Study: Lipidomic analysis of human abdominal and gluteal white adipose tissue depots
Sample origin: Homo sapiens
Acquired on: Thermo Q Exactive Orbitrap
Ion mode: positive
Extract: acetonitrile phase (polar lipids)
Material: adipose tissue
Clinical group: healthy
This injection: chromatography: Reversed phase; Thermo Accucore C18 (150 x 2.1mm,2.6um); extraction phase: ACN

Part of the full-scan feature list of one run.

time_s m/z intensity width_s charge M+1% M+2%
67 475.221 7.2e6 8 - - -
67 453.168 6.7e6 8 1 29 -
67 322.238 6.5e6 13 - - -
67 649.385 5.3e6 8 - - -
67 318.281 5.0e6 13 1 17 -
67 281.139 3.6e6 8 - - -
67 384.773 3.2e6 29 2 38 -
67 441.208 2.1e6 8 - - -
67 317.285 1.3e6 13 - - -
67 850.543 1.0e6 16 1 40 -
67 425.775 9.0e5 16 2 43 -
67 526.313 8.7e5 8 - - -
67 461.327 8.6e5 11 - - -
67 439.314 7.5e5 13 2 59 -
67 463.802 7.0e5 24 2 54 -
67 417.301 6.8e5 13 - - -
69 454.292 3.6e7 11 1 23 -
69 482.323 1.0e7 11 - - -
69 381.202 8.2e6 11 - - -
69 486.266 8.2e6 8 1 27 -
69 325.140 6.7e6 11 - - -
69 446.254 6.5e6 8 - - -
69 567.365 3.1e6 11 - - -
69 458.235 2.5e6 11 - - -
69 351.259 9.5e5 11 2 36 -
69 269.211 8.8e5 27 1 22 -
69 260.222 8.4e5 19 - - -
69 772.542 8.3e5 16 1 52 -
69 816.568 7.1e5 13 1 34 -
72 312.160 2.1e6 8 - - -
72 684.490 1.6e6 16 1 43 -
72 728.516 1.3e6 16 1 39 -
75 272.259 5.8e6 13 1 16 -
75 640.464 2.0e6 19 1 38 7
75 395.290 1.3e6 11 - - -
75 425.294 8.8e5 11 - - -
77 425.317 1.8e8 11 1 30 4
77 290.269 5.0e7 13 1 17 1
77 387.193 3.0e7 11 1 20 3
77 432.251 2.0e7 11 1 24 4
77 409.176 6.5e6 11 1 21 -
77 404.220 4.5e6 11 1 22 -
77 596.438 2.2e6 13 1 30 8
77 552.411 1.9e6 21 1 31 -
77 418.235 1.3e6 8 1 26 -
77 458.248 1.2e6 11 - - -
77 307.248 1.0e6 11 - - -
77 343.296 9.8e5 16 1 15 -
77 331.131 8.7e5 11 - - -
77 447.298 6.7e5 11 - - -
77 288.254 6.6e5 13 - - -
80 421.271 4.1e6 8 1 23 -
80 392.353 2.8e6 11 1 25 -
80 426.226 2.4e6 8 - - -
80 449.302 2.2e6 8 - - -
80 442.200 2.1e6 8 - - -
80 508.385 1.6e6 24 1 28 -
83 327.079 9.3e5 13 - - -
83 420.333 8.4e5 19 1 23 -
83 253.180 7.1e5 11 - - -
83 444.348 6.7e5 11 1 36 -
85 304.300 3.4e6 11 1 22 -
88 320.207 8.2e5 11 - - -
91 294.207 1.3e7 8 1 19 -
91 322.238 8.9e6 8 1 21 -
91 277.180 1.6e6 11 - - -
93 365.137 8.0e5 11 - - -
93 388.212 7.0e5 11 - - -
99 346.332 6.6e5 13 1 23 -
101 302.306 1.2e7 11 1 19 -
101 358.202 7.4e6 11 1 24 -
101 313.144 6.5e6 11 - - -
101 335.126 5.9e6 11 - - -
101 351.100 3.4e6 11 - - -
101 288.254 2.3e6 8 1 15 -
101 616.178 1.1e6 13 1 41 9
101 256.300 8.4e5 8 - - -
104 672.387 1.7e6 8 1 40 -
104 677.342 1.1e6 8 - - -
104 700.418 6.9e5 8 - - -
109 258.280 2.2e6 11 1 17 -
112 267.172 7.3e6 11 1 13 -
112 324.217 2.9e6 11 1 18 -
112 312.231 6.7e5 11 - - -
115 301.141 1.1e7 11 1 17 -
115 279.160 6.7e6 11 1 17 -
115 318.301 2.4e6 11 1 19 -
115 420.384 2.3e6 11 1 29 -
115 317.115 1.3e6 11 - - -
115 468.391 8.3e5 13 1 24 -
117 399.251 1.7e6 11 - - -
117 300.290 8.6e5 16 1 18 -
128 332.332 1.8e6 11 1 23 -
133 678.480 1.0e6 11 1 38 11
136 634.454 1.7e6 13 1 35 -
141 590.428 2.1e6 11 1 35 -
141 425.215 1.1e6 11 - - -
141 544.341 1.0e6 19 1 27 -
141 403.234 9.3e5 11 - - -
141 666.510 8.0e5 8 - - -
144 546.401 2.8e6 11 1 33 -
144 258.243 1.9e6 11 - - -
147 502.375 2.8e6 13 1 31 -
149 281.296 3.1e6 11 1 19 -
149 520.341 3.1e6 13 1 30 5
149 502.294 1.1e6 11 1 26 -
149 368.280 1.0e6 8 1 23 -
152 458.349 2.6e6 11 1 26 -
152 326.379 2.1e6 16 1 24 -
152 688.522 9.9e5 13 1 36 8
155 414.322 1.8e6 13 1 24 -
155 644.495 1.4e6 11 1 34 8
157 330.337 3.0e6 13 1 22 -
157 600.469 1.7e6 13 1 34 6
157 284.332 7.8e5 163 - - -
157 478.294 7.7e5 11 1 23 -
160 370.296 1.0e6 11 1 23 -
160 396.312 1.0e6 11 1 27 -
160 410.291 8.7e5 11 1 24 -
160 343.204 7.8e5 8 - - -
160 730.465 7.6e5 11 - - -
163 353.280 2.3e6 8 1 24 -
163 556.443 2.0e6 13 1 31 -
163 398.327 1.7e6 11 1 24 -
163 375.263 9.1e5 8 1 22 -
165 512.417 2.4e6 13 1 29 5
168 644.496 1.3e6 11 1 35 -
168 483.453 9.2e5 11 1 32 -
170 746.460 5.5e6 11 1 45 12
170 468.391 4.3e6 11 1 25 4
170 448.416 4.0e6 11 1 32 -
170 774.491 1.2e6 11 1 45 -
170 752.420 9.8e5 8 - - -
170 767.388 9.6e5 8 1 46 -
173 600.469 1.5e6 11 1 33 -
176 424.364 7.0e6 11 1 24 4
176 556.443 2.3e6 11 1 31 -
176 251.047 7.4e5 13 1 16 -
179 730.465 2.2e7 11 1 46 12
179 735.420 9.8e6 11 1 48 12
179 758.496 5.5e6 11 1 47 -
179 746.564 9.1e5 16 1 40 12
179 402.359 8.8e5 11 - - -
181 380.338 1.4e6 14 1 22 -
181 702.538 1.2e6 14 1 39 11
187 658.511 1.8e6 16 1 37 8
189 530.349 2.2e7 11 1 34 6
189 502.317 1.7e7 11 1 32 6
189 485.291 9.8e6 11 1 31 -
189 507.273 2.8e6 11 1 32 -
189 556.345 2.7e6 8 1 36 -
189 614.485 2.5e6 13 1 35 7
189 523.247 1.8e6 8 - - -
189 528.314 1.2e6 8 - - -
192 558.474 1.0e6 8 1 34 -
195 496.341 9.3e6 13 1 28 5
195 570.458 3.4e6 16 1 30 7
195 380.338 1.8e6 11 1 25 -
195 399.179 9.1e5 80 - - -
195 363.311 7.3e5 11 - - -
198 383.205 6.4e6 99 1 20 3
198 336.326 6.1e6 11 1 23 -
198 376.319 4.4e6 11 1 24 -
198 399.395 3.1e6 11 1 26 -
200 529.400 3.7e7 11 1 30 5
200 526.432 4.2e6 16 1 30 6
200 528.394 2.5e6 11 - - -
200 551.382 1.4e6 11 1 30 -
200 407.284 7.5e5 278 - - -
203 482.406 7.2e6 16 1 30 -
203 717.410 5.8e6 11 1 48 -
203 352.321 2.9e6 11 1 23 -
203 522.356 2.9e6 13 1 29 -
203 733.382 2.3e6 11 1 50 -
203 374.303 1.2e6 13 - - -
203 319.285 9.6e5 11 - - -
203 336.311 9.2e5 13 - - -
203 376.270 8.9e5 11 - - -
206 712.454 2.8e7 11 1 43 -
206 529.255 8.2e6 8 1 26 -
206 714.521 5.8e6 8 - - -
206 714.554 3.3e6 8 - - -
206 259.169 3.1e6 11 - - -
206 740.483 2.5e6 11 1 45 -
206 714.572 1.5e6 8 - - -
206 719.476 1.2e6 11 - - -
206 804.401 1.1e6 8 - - -
206 755.496 9.0e5 11 - - -
206 756.517 8.9e5 11 1 40 -
206 787.410 7.2e5 8 - - -
206 839.371 6.6e5 8 - - -
208 714.469 1.2e9 8 1 45 11
208 719.424 1.5e8 11 1 44 11
208 742.500 1.3e8 11 1 48 13
208 735.398 5.2e7 11 1 46 15
208 473.192 1.8e7 8 1 25 6
208 307.129 1.4e7 8 1 16 -
208 728.484 1.0e7 11 1 45 9
208 585.317 6.9e6 8 1 29 -
208 487.353 2.1e6 16 1 31 -
208 325.140 1.1e6 11 - - -
208 275.258 9.3e5 11 - - -
208 443.335 6.5e5 13 - - -
211 438.379 1.3e7 16 1 26 3
211 674.464 1.8e6 8 - - -
211 484.437 8.6e5 16 - - -
211 480.309 7.3e5 11 - - -
214 406.281 3.4e6 278 - - -
214 730.463 3.0e6 13 1 42 11
214 758.495 1.1e6 13 1 38 -
216 654.333 6.7e6 11 1 37 -
216 394.353 3.3e6 16 1 22 3
216 682.364 2.8e6 11 1 35 -
216 637.306 1.8e6 11 1 32 -
216 672.527 8.7e5 19 1 39 -
216 377.327 7.7e5 16 1 22 -
219 309.327 5.6e6 11 1 22 -
219 315.253 7.1e5 11 - - -
222 480.346 1.7e6 14 1 25 -
222 628.501 1.1e6 16 1 35 -
224 485.361 3.2e6 8 1 34 -
224 427.358 1.9e6 8 1 34 -
224 508.437 9.1e5 8 - - -
224 445.369 8.0e5 8 1 31 -
227 584.474 1.4e6 16 1 36 -
230 440.411 2.1e7 11 1 30 5
230 713.462 1.8e6 11 - - -
230 718.418 1.1e6 11 - - -
230 734.391 7.0e5 11 - - -
232 358.369 3.0e6 11 1 25 -
232 540.448 2.1e6 16 1 31 -
235 438.299 7.7e5 11 - - -
238 381.312 3.5e7 11 1 24 3
238 404.301 2.0e7 11 1 20 -
238 403.294 1.5e7 11 - - -
238 426.370 1.1e7 11 1 28 -
238 409.257 6.3e6 11 1 23 -
238 432.333 5.9e6 11 1 24 -
238 496.422 3.6e6 16 1 29 -
238 271.191 3.4e6 11 - - -
238 419.268 2.1e6 11 - - -
238 511.485 9.4e5 11 1 35 -
238 328.358 6.7e5 13 1 21 -
243 452.396 7.5e6 19 1 26 4
246 515.291 2.7e6 11 1 26 -
246 396.385 1.1e6 8 - - -
248 383.205 5.5e6 131 - - -
248 744.445 1.7e6 13 1 44 -
248 399.179 7.1e5 131 1 19 -
251 300.290 2.1e7 11 1 20 -
251 408.369 2.1e6 21 1 24 -
251 322.272 1.8e6 11 - - -
254 556.495 1.3e6 11 - - -
254 749.400 1.3e6 16 1 44 -
254 430.390 8.1e5 13 1 23 -
256 522.342 1.7e6 8 - - -
256 500.360 7.2e5 8 - - -
256 645.468 6.6e5 13 2 71 -
259 554.178 1.1e6 11 - - -
259 623.454 7.0e5 13 2 65 -
262 615.454 3.7e6 13 1 42 -
264 515.291 3.6e6 11 1 26 -
264 532.318 9.1e5 11 - - -
264 586.506 8.5e5 8 - - -
264 601.441 7.0e5 16 2 79 -
267 579.428 7.9e5 13 2 59 -
270 415.318 2.6e6 11 - - -
270 437.300 1.6e6 11 - - -
270 342.301 1.3e6 11 - - -
270 557.415 7.7e5 16 2 60 -
272 384.208 1.1e6 131 - - -
275 524.373 5.4e6 13 1 27 -
275 395.328 2.8e6 8 1 28 -
275 417.310 1.4e6 8 1 23 -
275 440.386 9.3e5 13 - - -
275 314.306 7.0e5 11 - - -
280 692.310 2.0e6 8 1 34 -
280 697.266 6.5e5 8 - - -
286 479.310 2.6e6 11 - - -
286 474.355 1.4e6 8 - - -
291 717.460 1.1e6 8 - - -
291 738.389 1.0e6 8 - - -
291 449.304 7.6e5 11 1 38 -
296 362.298 4.7e6 13 2 49 -
296 902.396 2.6e6 8 1 60 -
296 723.590 2.3e6 13 1 44 12
296 885.369 1.2e6 8 - - -
296 342.301 1.2e6 11 - - -
302 340.285 4.8e6 13 2 46 -
302 679.563 1.6e6 11 1 45 -
302 802.523 1.2e6 11 - - -
302 807.478 1.2e6 11 1 47 -
304 340.394 6.9e5 27 1 22 -
310 453.369 8.7e5 13 1 28 -
310 725.522 8.1e5 37 2 90 -
310 572.526 7.1e5 8 - - -
312 692.310 2.7e6 11 - - -
312 703.509 1.2e6 24 2 78 -
312 675.420 6.7e5 8 - - -
315 409.343 9.5e7 11 1 27 4
315 431.325 3.7e7 11 1 27 4
315 454.401 2.7e7 11 1 29 4
315 468.442 8.4e6 11 1 33 5
315 447.299 5.1e6 11 1 27 -
315 440.385 1.6e6 11 - - -
315 681.496 1.5e6 35 2 74 -
315 821.603 1.1e6 11 1 55 -
315 451.319 7.9e5 8 - - -
318 659.483 1.7e6 37 2 78 -
318 355.332 6.7e5 11 - - -
320 628.196 1.2e6 11 1 55 -
320 584.526 1.1e6 11 - - -
323 637.469 2.0e6 37 2 61 -
323 369.348 1.2e6 11 - - -
323 520.362 7.3e5 11 - - -
326 918.622 4.8e7 8 1 62 20
326 939.550 1.0e7 11 1 63 25
326 946.652 9.3e6 8 1 63 20
326 615.456 2.3e6 38 2 64 -
326 284.295 2.1e6 14 1 17 -
326 677.344 1.1e6 8 - - -
326 862.559 1.0e6 8 - - -
326 733.407 1.0e6 8 - - -
328 923.577 2.2e7 11 1 59 19
328 593.443 2.3e6 43 2 60 -
328 550.372 1.7e6 11 - - -
328 932.637 1.1e6 11 1 62 -
328 545.417 8.6e5 8 - - -
328 598.505 8.2e5 11 1 47 -
331 328.321 2.4e7 11 1 22 -
331 571.430 2.2e6 43 2 64 -
331 350.304 2.1e6 11 - - -
331 423.327 7.3e5 11 - - -
337 413.267 2.0e7 59 1 27 4
337 436.343 1.4e7 54 1 29 4
337 429.241 4.0e6 59 1 25 5
337 540.427 2.3e6 11 1 30 -
337 549.417 1.9e6 46 2 60 -
337 803.545 7.6e5 11 1 53 -
337 422.327 6.5e5 54 - - -
339 391.285 2.8e7 24 1 26 -
339 527.404 1.5e6 51 2 57 -
339 279.160 1.3e6 54 1 19 -
342 361.223 5.0e6 241 1 21 3
342 746.460 3.0e6 13 1 45 11
342 378.249 1.4e6 230 - - -
342 476.330 1.4e6 51 1 31 -
342 790.560 1.0e6 14 1 52 15
342 459.303 8.4e5 51 1 30 -
344 510.453 5.5e6 11 1 34 -
344 554.479 5.4e6 16 1 37 7
344 751.415 1.5e6 24 1 47 13
344 370.332 1.2e6 11 - - -
344 505.391 1.2e6 51 2 57 -
347 371.316 1.1e7 11 1 23 3
347 393.299 7.2e6 13 1 25 3
347 416.374 4.8e6 13 1 26 -
347 388.343 1.5e6 11 1 25 -
347 483.378 8.3e5 54 2 55 -
353 451.319 2.5e7 11 1 27 5
353 473.301 1.2e7 11 1 27 4
353 496.377 9.6e6 11 1 27 5
353 489.275 9.8e5 11 - - -
353 499.297 7.0e5 11 - - -
353 522.373 6.6e5 11 - - -
355 507.342 1.8e6 11 1 27 -
355 504.362 1.0e6 59 1 33 -
361 419.333 7.4e5 13 2 49 -
366 934.643 1.9e6 8 1 63 -
366 955.571 7.5e5 8 - - -
371 368.426 4.3e6 40 1 28 3
371 370.332 7.9e5 11 - - -
374 702.215 9.6e5 11 1 67 51
379 354.301 2.6e6 11 2 50 -
379 376.314 2.3e6 11 2 47 -
379 751.621 9.0e5 13 1 49 -
379 707.595 6.7e5 11 1 46 -
384 441.299 2.1e6 59 1 28 4
387 437.375 1.2e6 8 - - -
387 464.375 1.1e6 64 1 32 -
390 713.462 2.5e6 21 - - -
390 419.317 1.9e6 53 1 28 -
390 718.418 1.8e6 21 1 46 -
390 734.392 8.7e5 24 1 52 15
390 712.454 7.7e5 13 - - -
392 259.170 1.7e6 13 1 17 -
395 503.330 1.7e6 11 - - -
395 414.359 1.6e6 11 - - -
395 548.390 8.5e5 11 - - -
403 923.578 1.0e6 11 1 61 -
403 918.622 9.3e5 11 1 60 -
406 518.347 2.5e6 11 1 31 -
406 513.391 1.1e6 11 1 30 -
406 312.327 1.1e6 56 1 21 -
406 541.423 6.7e5 11 - - -
414 338.342 5.9e6 13 1 22 -
414 360.324 9.2e5 11 - - -
414 455.314 8.6e5 35 1 26 -
414 433.332 7.4e5 46 1 28 -
419 493.351 2.5e6 32 1 31 5
